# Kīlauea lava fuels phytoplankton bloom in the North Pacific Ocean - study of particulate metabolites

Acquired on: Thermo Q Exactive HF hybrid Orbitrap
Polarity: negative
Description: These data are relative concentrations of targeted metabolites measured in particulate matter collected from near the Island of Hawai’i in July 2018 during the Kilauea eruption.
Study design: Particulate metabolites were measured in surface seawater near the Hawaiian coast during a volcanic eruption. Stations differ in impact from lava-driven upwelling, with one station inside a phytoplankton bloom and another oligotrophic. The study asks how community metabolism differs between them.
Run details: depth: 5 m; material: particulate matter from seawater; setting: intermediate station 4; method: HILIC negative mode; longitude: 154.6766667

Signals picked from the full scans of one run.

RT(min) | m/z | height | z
15.38 | 134.960 | 6.1e4 | -
15.39 | 252.915 | 3.6e5 | -
15.39 | 108.936 | 7.0e4 | -
15.41 | 132.056 | 1.9e5 | -
15.41 | 91.029 | 1.2e5 | -
15.41 | 120.056 | 1.1e5 | -
15.41 | 175.936 | 1.1e5 | -
15.41 | 132.867 | 1.1e5 | -
15.41 | 134.864 | 9.6e4 | -
15.42 | 350.867 | 9.7e4 | -
15.42 | 85.028 | 8.4e4 | -
15.42 | 295.839 | 7.4e4 | -
15.42 | 84.008 | 5.3e4 | -
15.44 | 118.040 | 8.8e4 | -
15.44 | 212.834 | 8.6e4 | -
15.46 | 210.059 | 2.8e5 | -
15.46 | 117.018 | 1.3e5 | -
15.46 | 60.975 | 1.2e5 | -
15.46 | 98.024 | 1.1e5 | -
15.47 | 166.054 | 3.6e5 | -
15.47 | 109.040 | 1.6e5 | -
15.47 | 274.888 | 8.4e4 | -
15.47 | 130.983 | 6.1e4 | -
15.49 | 107.035 | 2.8e5 | -
15.49 | 258.874 | 7.5e4 | -
15.50 | 83.024 | 2.4e5 | -
15.50 | 61.027 | 1.6e5 | -
15.50 | 145.051 | 1.6e5 | -
15.52 | 127.896 | 1.5e5 | -
15.52 | 60.967 | 1.4e5 | -
15.52 | 64.000 | 9.2e4 | -
15.52 | 256.236 | 9.1e4 | -
15.52 | 284.855 | 8.9e4 | -
15.52 | 165.935 | 5.9e4 | -
15.53 | 326.848 | 1.0e5 | -
15.55 | 94.956 | 1.2e5 | -
15.55 | 283.630 | 8.1e4 | -
15.55 | 287.850 | 7.0e4 | -
15.56 | 157.015 | 3.6e5 | -
15.56 | 93.033 | 2.4e5 | -
